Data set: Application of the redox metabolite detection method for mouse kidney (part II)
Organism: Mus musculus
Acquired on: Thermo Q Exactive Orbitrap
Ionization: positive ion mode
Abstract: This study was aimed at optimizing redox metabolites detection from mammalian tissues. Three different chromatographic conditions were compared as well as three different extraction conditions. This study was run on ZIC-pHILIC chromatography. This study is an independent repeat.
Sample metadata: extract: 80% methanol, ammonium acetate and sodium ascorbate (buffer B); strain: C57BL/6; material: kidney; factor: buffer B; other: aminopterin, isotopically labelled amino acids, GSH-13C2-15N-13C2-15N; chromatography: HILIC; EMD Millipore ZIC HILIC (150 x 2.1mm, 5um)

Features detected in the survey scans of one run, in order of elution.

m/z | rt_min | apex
250.891 | 13.74 | 3.7e4
238.898 | 13.74 | 3.4e4
162.929 | 13.78 | 3.7e5
260.912 | 13.78 | 4.1e4
91.054 | 13.78 | 3.6e4
120.972 | 13.81 | 1.0e5
857.470 | 13.81 | 8.1e4
659.902 | 13.81 | 6.3e4
185.117 | 13.81 | 3.8e4
184.920 | 13.81 | 3.7e4
322.910 | 13.89 | 9.6e4
178.903 | 13.89 | 4.7e4
714.811 | 13.92 | 2.2e5
659.980 | 13.92 | 7.9e4
457.158 | 13.92 | 4.0e4
991.867 | 13.96 | 8.0e4
274.910 | 13.96 | 6.6e4
933.581 | 13.96 | 6.2e4
189.123 | 13.96 | 3.5e4
714.894 | 14.00 | 2.0e5
779.702 | 14.00 | 1.3e5
244.933 | 14.00 | 7.1e4
157.170 | 14.00 | 5.2e4
74.060 | 14.00 | 3.7e4
714.644 | 14.02 | 2.5e5
659.826 | 14.02 | 1.7e5
779.520 | 14.02 | 1.5e5
659.749 | 14.02 | 1.2e5
714.393 | 14.02 | 1.1e5
779.793 | 14.02 | 9.3e4
991.681 | 14.02 | 7.5e4
307.161 | 14.02 | 4.4e4
612.182 | 14.02 | 4.2e4
294.206 | 14.02 | 4.0e4
175.112 | 14.02 | 3.4e4
160.076 | 14.05 | 1.9e5
933.465 | 14.05 | 1.6e5
715.062 | 14.05 | 7.0e4
177.102 | 14.05 | 6.6e4
338.342 | 14.05 | 5.4e4
169.095 | 14.07 | 2.0e5
779.611 | 14.07 | 1.1e5
131.090 | 14.07 | 7.6e4
857.371 | 14.07 | 5.2e4
857.571 | 14.07 | 5.1e4
755.711 | 14.07 | 3.7e4
194.154 | 14.07 | 3.6e4
714.560 | 14.10 | 2.2e5
96.957 | 14.10 | 1.2e5
231.069 | 14.10 | 8.3e4
115.964 | 14.10 | 7.6e4
209.075 | 14.10 | 5.1e4
198.112 | 14.10 | 4.6e4
164.128 | 14.10 | 3.9e4
229.199 | 14.10 | 3.5e4
191.077 | 14.12 | 1.8e5
714.477 | 14.12 | 1.7e5
933.522 | 14.12 | 1.2e5
705.140 | 14.12 | 1.0e5
933.170 | 14.12 | 9.1e4
991.616 | 14.12 | 7.8e4
779.336 | 14.12 | 7.7e4
881.550 | 14.12 | 7.0e4
225.052 | 14.12 | 6.7e4
177.109 | 14.12 | 5.2e4
226.086 | 14.12 | 4.9e4
291.024 | 14.12 | 4.3e4
210.109 | 14.12 | 3.8e4
714.727 | 14.15 | 2.8e5
137.103 | 14.15 | 2.0e5
260.171 | 14.15 | 1.3e5
659.903 | 14.15 | 1.2e5
659.672 | 14.15 | 1.1e5
933.114 | 14.15 | 7.1e4
705.306 | 14.15 | 6.6e4
705.391 | 14.15 | 6.3e4
363.047 | 14.15 | 4.8e4
769.333 | 14.15 | 3.8e4
199.091 | 14.15 | 3.7e4
779.428 | 14.17 | 1.3e5
129.102 | 14.17 | 8.1e4
705.223 | 14.17 | 7.4e4
991.806 | 14.17 | 6.7e4
769.150 | 14.17 | 5.2e4
297.041 | 14.17 | 3.9e4
881.719 | 14.20 | 8.5e4
779.884 | 14.20 | 6.2e4
768.968 | 14.20 | 3.8e4
193.122 | 14.20 | 3.7e4
881.605 | 14.22 | 9.9e4
881.494 | 14.22 | 8.5e4
933.347 | 14.22 | 7.8e4
933.405 | 14.25 | 1.7e5
933.581 | 14.25 | 7.0e4
355.155 | 14.25 | 4.4e4
154.123 | 14.25 | 4.3e4
991.931 | 14.25 | 4.2e4
991.680 | 14.27 | 6.1e4
991.492 | 14.27 | 5.3e4
857.470 | 14.27 | 4.8e4
704.973 | 14.27 | 4.6e4
715.143 | 14.27 | 4.4e4
650.898 | 14.30 | 4.1e4
881.439 | 14.32 | 5.7e4
128.071 | 14.32 | 4.1e4
705.057 | 14.35 | 7.1e4
448.350 | 14.35 | 3.3e4
933.288 | 14.37 | 9.5e4
156.138 | 14.37 | 4.7e4
881.663 | 14.40 | 9.8e4
992.056 | 14.40 | 4.6e4
170.118 | 14.40 | 4.5e4
685.203 | 14.40 | 3.4e4
137.071 | 14.42 | 3.1e5
162.907 | 14.42 | 1.4e5
237.909 | 14.42 | 4.6e4
714.977 | 14.42 | 4.1e4
218.186 | 14.42 | 3.8e4
835.204 | 14.42 | 3.7e4
248.186 | 14.42 | 3.6e4
91.054 | 14.42 | 3.5e4
881.770 | 14.44 | 5.1e4
165.091 | 14.47 | 3.6e4
255.097 | 14.52 | 2.2e5
991.743 | 14.52 | 1.0e5
240.884 | 14.52 | 4.0e4
353.121 | 14.54 | 4.7e4
130.050 | 14.57 | 3.3e4
235.205 | 14.59 | 3.7e4
175.112 | 14.64 | 1.0e5
118.068 | 14.64 | 4.1e4
372.066 | 14.67 | 4.9e4
184.130 | 14.69 | 7.1e4
158.093 | 14.69 | 6.9e4
176.116 | 14.72 | 2.4e5
277.180 | 14.72 | 5.6e4
197.101 | 14.74 | 1.3e5
219.083 | 14.74 | 5.1e4
207.109 | 14.74 | 3.7e4
227.200 | 14.74 | 3.5e4
257.932 | 14.74 | 3.4e4
175.127 | 14.77 | 9.1e4
685.203 | 14.79 | 3.8e4
175.130 | 14.79 | 3.7e4
184.124 | 14.82 | 2.3e5
130.097 | 14.82 | 6.0e4
238.180 | 14.82 | 4.9e4
175.113 | 14.84 | 1.1e5
70.065 | 14.84 | 5.6e4
280.105 | 14.84 | 4.7e4
933.462 | 14.84 | 4.2e4
517.429 | 14.87 | 3.9e4
109.101 | 14.89 | 4.5e4
174.112 | 14.89 | 3.7e4
224.881 | 14.92 | 6.1e4
106.086 | 14.92 | 4.8e4
714.809 | 14.92 | 4.0e4
251.047 | 14.92 | 3.6e4
116.002 | 14.97 | 3.4e4
339.264 | 14.99 | 2.4e5
183.138 | 14.99 | 4.3e4
156.991 | 14.99 | 3.5e4
130.933 | 15.02 | 6.9e4
230.175 | 15.02 | 4.5e4
89.107 | 15.02 | 4.4e4
184.889 | 15.04 | 1.4e5
237.169 | 15.04 | 3.5e4
686.201 | 15.07 | 3.6e4
117.960 | 15.09 | 3.7e4
224.185 | 15.09 | 3.7e4
125.107 | 15.12 | 3.4e4
371.315 | 15.17 | 3.9e4
242.879 | 15.19 | 3.4e4
103.956 | 15.22 | 3.3e4
273.253 | 15.24 | 3.9e4
202.144 | 15.24 | 3.8e4
327.078 | 15.27 | 3.7e4
131.086 | 15.29 | 3.5e4
324.828 | 15.37 | 3.7e4
223.096 | 15.39 | 4.4e4
156.102 | 15.39 | 4.0e4
189.135 | 15.42 | 4.5e4
260.912 | 15.42 | 3.6e4
221.931 | 15.44 | 3.7e4
218.864 | 15.47 | 6.4e4
125.038 | 15.47 | 3.3e4
254.175 | 15.49 | 4.2e4
342.170 | 15.59 | 4.6e4
144.982 | 15.79 | 4.0e5
154.086 | 15.97 | 5.3e4
150.027 | 16.09 | 3.6e4
144.982 | 16.14 | 4.3e5
183.149 | 16.14 | 3.7e4
96.081 | 16.14 | 3.4e4
156.150 | 16.17 | 4.2e4
100.039 | 16.19 | 3.5e4
168.138 | 16.22 | 3.6e4
180.940 | 16.39 | 3.5e4
145.170 | 16.42 | 3.8e4
340.248 | 16.49 | 4.7e4
496.811 | 16.54 | 3.6e4
137.096 | 16.59 | 3.4e4
222.112 | 16.64 | 3.9e4
239.128 | 16.71 | 4.7e4
374.063 | 16.79 | 4.8e4
221.074 | 16.79 | 3.4e4
220.182 | 16.81 | 4.2e4
186.185 | 16.86 | 4.0e4
225.196 | 16.91 | 4.4e4
685.203 | 16.91 | 3.6e4
234.952 | 17.04 | 4.1e4
200.201 | 17.04 | 3.4e4
335.945 | 17.04 | 3.4e4
194.154 | 17.06 | 3.8e4
183.169 | 17.11 | 4.1e4
201.160 | 17.16 | 3.4e4
120.102 | 17.21 | 7.3e4
257.247 | 17.21 | 4.4e4
347.981 | 17.24 | 4.3e4
457.158 | 17.24 | 3.5e4
123.080 | 17.26 | 3.6e4
221.932 | 17.31 | 3.4e4
211.200 | 17.34 | 6.9e4
213.185 | 17.36 | 3.8e4
452.881 | 17.41 | 8.5e4
74.097 | 17.44 | 3.5e4
155.070 | 17.51 | 3.5e4
183.939 | 17.61 | 4.9e4
405.300 | 17.61 | 3.8e4
352.921 | 17.64 | 1.1e5
259.916 | 17.71 | 5.9e4
234.967 | 17.71 | 5.1e4
185.941 | 17.71 | 4.5e4
275.978 | 17.71 | 4.3e4
181.939 | 17.76 | 1.2e5
539.164 | 17.76 | 3.7e4
412.850 | 17.79 | 5.6e4
352.909 | 17.79 | 3.6e4
256.983 | 17.81 | 7.6e4
453.903 | 17.81 | 6.1e4
375.925 | 17.81 | 4.1e4
337.940 | 17.81 | 3.9e4
373.945 | 17.84 | 7.3e4
370.982 | 17.91 | 3.9e4
198.001 | 17.94 | 1.9e5
311.945 | 17.94 | 1.5e5
359.922 | 17.94 | 4.4e4
346.982 | 17.96 | 1.8e5
251.978 | 17.99 | 9.0e4
275.943 | 17.99 | 3.9e4
378.901 | 18.01 | 1.3e5
221.157 | 18.04 | 3.5e4
300.923 | 18.06 | 8.4e4
223.980 | 18.06 | 4.6e4
312.891 | 18.06 | 4.0e4
257.967 | 18.09 | 1.6e5
197.017 | 18.09 | 1.1e5
250.994 | 18.09 | 1.0e5
274.994 | 18.09 | 5.9e4
219.971 | 18.09 | 3.6e4
390.867 | 18.11 | 4.0e4
173.154 | 18.21 | 4.1e4
340.268 | 18.24 | 5.5e4
219.983 | 18.24 | 5.2e4
174.985 | 18.29 | 3.6e4
269.004 | 18.31 | 4.6e4
376.900 | 18.31 | 3.7e4
351.937 | 18.34 | 3.1e5
375.937 | 18.34 | 1.0e5
277.957 | 18.34 | 5.8e4
538.840 | 18.34 | 4.3e4
758.221 | 18.36 | 5.1e4
174.001 | 18.39 | 2.8e5
157.086 | 18.39 | 4.1e4
233.967 | 18.41 | 3.7e5
434.832 | 18.41 | 3.5e4
175.112 | 18.44 | 3.7e4
471.883 | 18.44 | 3.6e4
390.878 | 18.44 | 3.6e4
125.060 | 18.44 | 3.3e4
164.128 | 18.46 | 3.7e4
374.903 | 18.49 | 3.6e5
180.940 | 18.49 | 3.4e4
297.960 | 18.54 | 1.1e5
400.883 | 18.54 | 6.6e4
203.143 | 18.54 | 3.3e4
106.086 | 18.61 | 3.5e4
274.959 | 18.64 | 4.1e4
102.013 | 18.69 | 4.3e4
418.893 | 18.71 | 1.4e5
460.822 | 18.71 | 3.6e4
194.154 | 18.71 | 3.5e4
273.960 | 18.74 | 3.3e5
179.990 | 18.74 | 5.6e4
195.983 | 18.81 | 7.7e4
338.895 | 18.84 | 4.5e4
274.944 | 18.89 | 2.9e5
196.967 | 18.89 | 1.5e5
224.185 | 18.89 | 3.8e4
174.112 | 18.89 | 3.4e4
262.165 | 18.91 | 3.4e4
202.069 | 18.94 | 5.1e4
440.875 | 18.96 | 5.9e4
496.811 | 18.96 | 3.8e4
187.180 | 18.96 | 3.7e4
260.912 | 19.01 | 3.5e4
375.903 | 19.04 | 6.0e4
422.864 | 19.06 | 1.2e5
155.990 | 19.06 | 1.2e5
256.933 | 19.06 | 4.5e4
136.950 | 19.09 | 1.4e5
340.916 | 19.09 | 1.2e5
438.841 | 19.09 | 8.1e4
178.956 | 19.09 | 5.5e4
174.947 | 19.09 | 4.2e4
298.922 | 19.09 | 4.1e4
416.872 | 19.09 | 3.5e4
462.857 | 19.11 | 5.1e4
262.938 | 19.16 | 3.5e4
296.926 | 19.19 | 3.7e5
186.944 | 19.19 | 2.1e5
297.925 | 19.19 | 4.7e4
266.914 | 19.19 | 4.2e4
218.949 | 19.21 | 2.3e5
406.888 | 19.21 | 8.3e4
528.829 | 19.21 | 6.1e4
334.873 | 19.21 | 5.8e4
240.930 | 19.21 | 4.5e4
229.216 | 19.21 | 4.0e4
422.839 | 19.21 | 3.9e4
280.911 | 19.21 | 3.8e4
362.898 | 19.24 | 2.2e5
224.881 | 19.24 | 8.5e4
400.857 | 19.24 | 6.3e4
268.893 | 19.26 | 3.6e5
226.936 | 19.26 | 1.7e5
284.920 | 19.26 | 9.3e4
328.910 | 19.26 | 5.3e4
466.828 | 19.26 | 5.0e4
300.897 | 19.26 | 4.7e4
322.905 | 19.26 | 3.8e4
188.942 | 19.26 | 3.7e4
220.182 | 19.26 | 3.7e4
572.793 | 19.26 | 3.6e4
140.971 | 19.29 | 3.4e5
366.869 | 19.29 | 9.3e4
450.851 | 19.29 | 7.8e4
384.880 | 19.29 | 6.8e4
322.879 | 19.29 | 6.5e4
186.912 | 19.29 | 5.3e4
472.834 | 19.29 | 5.0e4
242.914 | 19.29 | 4.8e4
157.085 | 19.29 | 4.3e4
374.857 | 19.31 | 2.4e5
306.902 | 19.31 | 1.1e5
398.872 | 19.31 | 1.1e5
330.845 | 19.31 | 6.4e4
388.851 | 19.31 | 6.3e4
162.953 | 19.31 | 4.9e4
226.904 | 19.31 | 4.8e4
206.067 | 19.31 | 4.2e4
516.823 | 19.31 | 3.4e4
308.886 | 19.34 | 2.7e5
180.964 | 19.34 | 2.1e5
292.908 | 19.34 | 1.4e5
206.943 | 19.34 | 1.4e5
290.853 | 19.34 | 7.3e4
644.770 | 19.34 | 4.3e4
494.815 | 19.34 | 4.0e4
530.814 | 19.34 | 3.9e4
350.892 | 19.34 | 3.8e4
372.874 | 19.36 | 6.7e4
358.880 | 19.39 | 1.2e5
480.822 | 19.39 | 1.1e5
266.897 | 19.39 | 3.9e4
173.117 | 19.39 | 3.4e4
414.850 | 19.41 | 2.0e5
586.786 | 19.41 | 1.0e5
538.805 | 19.41 | 6.0e4
676.772 | 19.41 | 5.8e4
692.750 | 19.41 | 5.2e4
454.843 | 19.41 | 4.8e4
750.734 | 19.41 | 3.6e4
546.794 | 19.44 | 1.5e5
570.810 | 19.44 | 6.9e4
272.915 | 19.44 | 4.8e4
836.744 | 19.44 | 3.9e4
346.895 | 19.44 | 3.8e4
484.896 | 19.46 | 2.9e5
412.867 | 19.46 | 5.3e4
440.829 | 19.49 | 5.2e4
165.091 | 19.49 | 4.5e4
534.815 | 19.49 | 3.9e4
487.841 | 19.51 | 9.6e4
464.844 | 19.51 | 9.2e4
128.948 | 19.51 | 7.2e4
478.839 | 19.51 | 6.9e4
990.759 | 19.51 | 5.2e4
699.780 | 19.51 | 4.3e4
189.149 | 19.51 | 4.3e4
